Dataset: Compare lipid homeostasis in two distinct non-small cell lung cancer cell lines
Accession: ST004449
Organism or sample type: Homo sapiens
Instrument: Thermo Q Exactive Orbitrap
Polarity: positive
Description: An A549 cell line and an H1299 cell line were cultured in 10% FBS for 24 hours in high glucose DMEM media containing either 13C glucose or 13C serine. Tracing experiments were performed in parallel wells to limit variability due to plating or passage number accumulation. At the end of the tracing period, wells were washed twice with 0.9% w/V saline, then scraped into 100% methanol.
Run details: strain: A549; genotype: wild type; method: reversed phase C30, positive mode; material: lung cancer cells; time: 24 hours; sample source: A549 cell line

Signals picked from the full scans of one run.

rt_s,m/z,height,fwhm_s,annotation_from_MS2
1139,767.608,2.8e6,7,
1139,786.744,1.9e6,9,
1139,731.627,1.6e6,14,
1139,774.543,1.3e6,9,
1140,761.656,1.6e6,13,
1140,757.642,3.1e6,12,
1140,756.639,1.8e6,11,
1140,753.629,1.5e6,12,
1141,749.616,1.0e7,13,
1141,720.590,3.5e6,10,PC O-32:0; C40H82NO7P [M+H]+
1141,755.635,2.3e6,13,
1142,746.607,2.0e7,12,
1142,772.621,6.8e6,12,PC O-36:2; C44H86NO7P [M+H]+
1143,838.632,1.9e6,12,
1145,799.594,1.3e6,6,
1146,796.584,2.2e6,7,
1147,796.622,2.7e6,8,
1147,799.632,1.7e6,7,
1148,730.682,5.7e7,739,
1148,770.570,1.0e7,6,C43H81NO8P+
1148,723.601,2.9e6,18,
1148,759.590,1.7e6,6,
1148,773.580,1.7e6,6,
1148,733.693,1.4e6,341,
1149,708.511,3.1e6,111,
1151,697.366,4.0e6,6,
1151,785.651,2.3e6,8,
1153,686.656,2.3e7,9,
1153,641.598,1.5e7,9,C42H77N2O2+
1153,814.632,1.3e7,11,PC 38:2; C46H88NO8P [M+H]+
1153,621.629,7.0e6,9,C40H81N2O2+
1153,769.623,2.8e6,10,
1153,672.640,1.8e6,9,
1153,700.671,1.6e6,9,
1154,765.610,9.6e6,9,
1154,817.642,9.1e6,12,
1154,762.599,8.0e6,9,PC 34:0; C42H84NO8P [M+H]+
1154,775.644,7.1e6,9,
1154,773.636,6.1e6,9,
1154,658.625,5.9e6,9,
1154,779.658,3.5e6,9,
1154,770.629,2.9e6,9,
1155,771.631,4.0e6,9,
1155,772.582,2.1e6,15,
1155,783.671,2.1e6,10,
1155,785.682,1.7e6,9,
1155,775.596,1.6e6,9,
1156,805.673,7.4e6,10,
1156,778.575,1.9e6,7,
1157,788.617,7.4e7,11,C44H87NO8P+
1157,791.626,6.0e7,10,
1157,801.660,1.5e7,11,
1157,799.654,1.4e7,10,
1157,798.650,1.1e7,10,
1157,797.648,1.0e7,11,
1157,796.645,7.3e6,11,
1157,811.667,6.5e6,11,SM 42:3;O2; C47H91N2O6P [M+H]+
1157,809.688,1.6e6,10,
1157,749.580,2.1e7,6,
1157,759.612,3.5e6,6,
1157,758.611,3.2e6,6,
1157,756.606,2.4e6,7,
1157,755.601,2.3e6,6,
1158,746.570,4.0e7,7,
1158,757.610,3.5e6,6,
1158,763.628,1.3e6,6,
1159,754.571,3.0e6,9,C43H81NO7P+
1159,832.241,1.8e6,5,
1159,605.550,1.4e6,8,
1162,647.645,1.7e6,11,C42H83N2O2+
1164,712.671,6.4e6,10,
1167,785.652,1.7e6,9,SM 40:2;O2; C45H89N2O6P [M+H]+
1169,703.654,3.5e6,780,
1170,783.600,1.7e6,6,
1170,780.590,1.6e6,7,
1172,565.567,6.4e6,7,
1173,610.624,3.6e6,7,
1173,754.574,3.0e6,6,C43H81NO7P+
1174,732.689,7.6e6,533,
1176,799.670,2.5e6,9,SM 41:2;O2; C46H91N2O6P [M+H]+
1180,939.849,6.7e6,8,
1180,919.881,1.8e6,7,
1181,985.914,2.2e6,5,
1182,733.585,3.1e6,8,
1183,730.576,1.1e7,8,
1183,769.718,1.8e6,7,
1183,814.776,1.7e6,8,
1186,780.590,2.4e6,6,C45H83NO7P+
1189,772.622,2.5e6,15,
1196,694.718,6.4e6,8,
1197,714.687,1.2e8,8,
1197,669.629,7.8e7,7,
1197,649.661,3.8e7,8,
1197,686.655,3.4e7,7,
1197,728.702,7.7e6,8,
1197,700.672,7.6e6,7,
1197,726.684,3.3e6,7,
1197,386.341,1.4e6,8,
1198,813.684,5.9e7,10,SM 42:2;O2; C47H93N2O6P [M+H]+
1198,817.698,9.6e6,10,
1198,821.711,4.4e6,9,
1198,825.724,4.2e6,10,
1198,712.671,3.6e6,9,
1198,742.718,3.2e6,9,
1198,774.636,2.9e6,13,PC O-36:1; C44H88NO7P [M+H]+
1198,829.738,2.0e6,9,
1199,835.666,3.2e6,11,C47H93N2NaO6P+
1199,725.396,2.5e6,5,
1199,777.647,1.3e6,14,
1204,791.682,3.7e6,10,
1204,821.665,1.4e6,14,
1205,787.669,2.1e7,10,
1205,939.849,1.4e7,7,
1205,799.709,2.3e6,9,
1205,797.702,2.1e6,9,
1206,984.910,6.1e6,3,
1206,919.880,2.9e6,7,
1206,795.697,1.7e6,10,
1208,816.648,2.2e6,13,
1209,966.869,2.4e6,10,
1209,1010.923,2.2e6,8,
1211,965.865,3.5e6,12,
1213,967.880,6.8e7,7,
1213,1012.939,4.4e7,7,
1213,947.912,1.7e7,7,
1213,998.923,2.3e6,7,
1213,992.970,1.7e6,6,
1214,1026.955,3.0e6,7,
1215,815.698,1.0e7,10,SM 42:1;O2; C47H95N2O6P [M+H]+
1218,593.598,5.7e6,6,
1218,638.656,2.9e6,6,
1220,702.649,6.9e6,554,
1220,827.700,1.4e6,11,
1225,790.688,2.2e6,11,
1229,831.695,3.7e6,9,
1230,1266.132,2.8e7,7,
1230,1311.190,1.3e7,7,
1230,801.685,5.1e6,10,
1230,828.694,2.6e6,5,C48H93NO9 [M+H]+
1230,834.712,2.5e6,5,
1230,810.682,2.4e6,5,HexCer 42:2;O2; C48H91NO8 [M+H]+
1230,818.708,1.4e6,6,
1231,1246.164,5.0e6,8,
1233,648.629,2.3e6,7,
1233,630.619,1.5e6,6,
1235,677.692,3.8e6,6,C44H89N2O2+
1236,742.718,1.1e7,7,
1236,697.662,6.7e6,7,
1239,967.880,9.6e7,7,
1239,1012.938,5.1e7,8,
1239,947.912,2.0e7,7,
1239,1026.955,3.5e6,9,
1239,989.862,3.3e6,7,
1239,998.923,2.7e6,9,
1240,992.971,2.1e6,7,
1244,753.428,1.5e6,5,
1245,995.912,3.3e6,7,
1245,841.717,3.0e6,11,SM 44:2;O2; C49H97N2O6P [M+H]+
1245,1040.970,2.3e6,8,
1251,815.700,4.7e7,11,SM 42:1;O2; C47H95N2O6P [M+H]+
1251,819.714,8.5e6,9,
1251,825.734,4.6e6,11,
1251,829.747,3.9e6,10,
1251,823.727,3.9e6,11,
1251,837.682,3.0e6,14,C47H95N2NaO6P+
1252,833.761,1.6e6,10,
1260,895.648,1.5e6,140,
1266,607.566,3.4e6,6,C39H75O4+
1266,642.603,2.0e6,7,DG 36:0; C39H76O5 [M+NH4]+
1266,647.559,1.7e6,6,
1271,1040.970,2.9e6,7,
1272,995.912,5.0e6,7,
1278,632.634,2.4e6,6,C42H82NO2+
1278,636.648,2.3e6,6,
1279,652.652,3.1e6,5,
1279,650.644,3.1e6,5,Cer 42:1;O2; C42H83NO3 [M+H]+
1279,662.686,2.9e6,5,
1279,660.679,2.6e6,5,
1279,656.665,2.4e6,6,
1279,646.682,2.3e6,5,
1279,634.641,2.3e6,5,
1279,644.675,2.2e6,7,
1279,666.698,2.0e6,5,
1279,642.668,1.9e6,6,
1279,638.655,1.7e6,5,
1279,668.706,1.5e6,7,
1283,699.599,5.6e6,9,
1284,744.657,3.4e6,8,
1317,923.854,2.1e6,8,
1320,1250.137,3.6e6,6,
1320,1295.195,1.7e6,7,
1326,1548.388,1.6e6,8,
1334,749.686,2.0e6,977,
1340,1250.137,3.1e6,7,
1340,1295.196,1.5e6,8,
1342,747.680,3.8e7,978,
1347,931.917,2.8e6,8,
1349,951.885,1.2e7,7,
1349,996.944,7.9e6,7,
1349,968.914,3.0e6,7,
1349,925.793,1.4e6,10,
1350,897.766,1.7e6,9,
1352,863.692,3.1e6,6,
1352,923.781,1.9e6,10,
1352,905.797,1.4e6,7,
1353,880.718,4.7e6,6,
1353,908.749,4.0e6,6,
1359,1295.195,2.2e6,7,
1359,1250.137,5.2e6,7,
1383,979.842,2.7e6,8,
1383,951.812,5.5e6,8,
1383,948.802,2.0e6,7,
1386,953.823,4.4e6,8,
1386,931.817,2.3e6,7,
1387,925.796,8.2e6,6,
1387,922.786,4.1e6,6,
1387,933.823,3.7e6,6,
1387,937.838,2.5e6,7,
1387,932.820,2.2e6,6,
1387,950.813,1.9e6,8,
1387,930.814,1.7e6,6,
1387,961.851,1.6e6,8,
1387,959.844,1.3e6,8,
1388,939.849,1.9e6,10,
1389,899.781,1.6e6,8,
1389,728.661,6.5e6,10,
1389,700.629,5.3e6,8,
1389,907.807,1.6e6,7,
1408,829.800,1.7e6,6,
1408,877.797,3.0e6,14,
1408,953.828,2.6e6,9,
1408,854.793,1.3e6,10,
1409,848.771,2.6e6,13,TG 50:2; C53H98O6 [M+NH4]+
1409,855.796,1.3e6,11,
1410,859.808,2.6e6,10,
1410,857.799,1.7e6,13,
1411,851.781,3.6e6,12,
1411,833.792,2.0e6,9,
1411,863.823,2.0e6,12,
1411,825.766,1.6e6,10,
1411,850.782,1.6e6,13,
1411,858.803,1.5e6,11,
1412,879.808,2.3e6,14,
1412,903.814,1.7e6,9,
1412,831.784,1.6e6,8,
1412,837.806,1.6e6,9,
1412,887.834,1.5e6,15,
1412,889.842,1.3e6,15,
1413,874.786,1.9e6,14,
1413,822.755,1.8e6,13,TG 48:1; C51H96O6 [M+NH4]+
1413,905.825,1.6e6,17,
1413,876.798,1.5e6,15,
1413,885.826,1.3e6,14,
1414,796.740,1.6e6,7,TG 46:0; C49H94O6 [M+NH4]+
1426,955.839,3.7e6,9,
1426,981.856,2.6e6,11,
1426,953.828,4.5e6,7,
1426,950.818,1.5e6,7,
1428,969.887,1.9e6,637,
1428,965.869,1.9e6,9,
1429,927.814,2.5e6,6,
1429,929.825,2.5e6,7,
1429,937.848,2.1e6,6,
1429,935.841,1.7e6,7,
1429,936.845,1.7e6,6,
1429,941.863,1.6e6,6,
1429,933.837,1.3e6,7,
1438,746.677,7.5e7,978,
1444,933.857,2.4e6,10,
1444,905.828,6.9e6,8,
1444,902.817,3.9e6,7,TG 54:3; C57H104O6 [M+NH4]+
1444,930.845,1.4e6,7,
1446,913.859,2.4e6,9,
1446,911.853,1.5e6,12,
1446,912.855,1.4e6,10,
1447,879.812,1.1e7,8,
1447,876.802,7.0e6,7,TG 52:2; C55H102O6 [M+NH4]+
1447,887.840,5.9e6,9,
1447,907.839,5.8e6,9,
1447,891.854,4.8e6,9,
1447,885.833,4.2e6,9,
1447,886.837,3.9e6,9,
1447,883.827,3.1e6,9,
1447,904.829,3.0e6,10,
1447,884.829,2.8e6,9,
1447,917.874,2.5e6,10,
1450,878.811,3.1e6,9,
1450,865.837,4.9e6,7,
1450,850.786,3.9e6,7,
1450,860.820,3.7e6,7,
1450,893.863,3.2e6,10,
1450,873.864,2.7e6,9,
1450,858.813,2.6e6,7,
1450,897.877,1.8e6,10,
1451,853.796,6.0e6,8,
1451,861.823,5.8e6,7,
1451,859.817,4.0e6,7,
1451,869.851,3.4e6,8,
1451,857.810,2.4e6,7,
1451,901.892,1.5e6,9,
1451,877.878,1.4e6,9,
1455,824.770,2.0e6,7,
1455,847.848,1.4e6,6,
1455,839.821,1.4e6,7,
1456,843.834,1.5e6,7,
1456,835.807,1.4e6,7,
1466,369.351,4.8e6,6,
1466,714.618,3.6e6,5,C49H80NO2+
1471,986.884,2.0e6,595,
1484,933.860,1.9e6,12,
1489,915.872,2.9e6,10,
1489,914.868,2.0e6,10,
1489,932.860,1.5e6,10,
1490,907.844,8.0e6,8,
1490,406.280,5.0e6,935,C20H40NO7+
1490,904.833,3.3e6,8,TG 54:2; C57H106O6 [M+NH4]+
1490,935.870,2.9e6,11,
1490,369.351,2.3e6,6,
1491,917.879,3.6e6,10,
1491,921.895,2.7e6,10,
1491,913.865,2.1e6,10,
1491,945.905,1.4e6,11,
1493,889.855,4.7e6,9,
1493,895.876,3.6e6,9,
1494,881.828,7.0e6,8,
1494,891.861,6.1e6,8,
1494,887.848,3.5e6,8,
1494,878.817,3.1e6,9,TG 52:1; C55H104O6 [M+NH4]+
1494,899.889,2.6e6,9,
1494,886.844,2.2e6,9,
1494,903.904,1.8e6,9,
1498,863.839,2.1e6,7,
1498,867.852,2.0e6,7,
1498,871.866,1.7e6,7,
1498,852.802,1.7e6,8,
1498,875.879,1.8e6,7,
1498,855.811,1.6e6,7,
1523,369.351,3.1e6,11,
1532,935.875,1.4e6,12,
1532,937.883,1.9e6,12,
1536,947.914,1.8e6,24,
1537,909.859,2.6e6,8,
1537,923.907,1.4e6,9,
1538,919.892,1.8e6,8,
1538,917.886,1.5e6,8,
1544,880.833,1.7e6,6,TG 52:0; C55H106O6 [M+NH4]+
1548,464.373,2.9e6,851,
1549,762.670,1.7e6,549,
1573,369.351,1.6e7,6,
1574,965.913,1.7e6,20,
1586,369.351,6.2e6,7,
1589,908.864,1.9e6,8,TG 54:0; C57H110O6 [M+NH4]+
1613,540.332,2.0e6,693,
1638,371.054,2.5e6,559,
1692,702.645,5.2e6,28,
1726,664.457,1.5e6,468,
1732,717.614,5.9e6,715,
1746,668.616,3.6e6,630,
1747,637.624,4.4e6,867,C40H81N2O3+
1747,688.634,3.5e6,649,
1747,370.201,2.5e6,733,C22H28NO4+
1747,384.326,1.8e6,833,
1754,639.581,1.4e6,538,
1769,701.619,2.3e8,788,
1769,985.881,7.2e6,648,
1769,684.612,5.3e6,647,
1775,659.600,2.3e6,630,
1776,512.301,1.9e6,583,
1781,239.248,2.1e6,688,
1797,685.624,1.4e8,644,C44H81N2O3+
1797,681.651,1.0e8,935,C42H85N2O4+
1797,657.593,2.0e7,694,C42H77N2O3+
1797,683.609,1.0e7,664,
1797,713.655,5.9e6,592,
1797,729.650,5.0e6,642,
1797,361.222,3.2e6,726,Tributyl citrate; C18H32O7 [M+H]+
1797,700.607,2.3e6,602,
1797,663.640,1.9e6,718,
1804,717.668,2.7e6,808,
1806,732.661,4.9e6,746,
1810,667.613,7.1e6,705,
1810,733.664,2.6e6,655,
1812,687.631,1.7e7,645,
1812,666.600,2.1e6,548,
1813,716.666,5.2e6,862,
1813,761.697,4.6e6,679,
1813,718.617,3.0e6,643,
1813,638.628,2.0e6,811,
1813,271.220,1.4e6,624,
1830,760.694,8.4e6,766,
1832,403.232,2.4e6,708,
1833,419.315,5.4e6,582,C26H43O4+
1842,702.645,4.9e6,6,
1865,665.596,4.3e6,649,
1884,703.626,2.9e7,753,
1884,209.201,1.4e6,731,
1900,253.078,1.9e6,394,
1901,762.702,1.3e6,454,
1923,742.682,2.3e6,509,
1923,743.682,2.0e6,374,
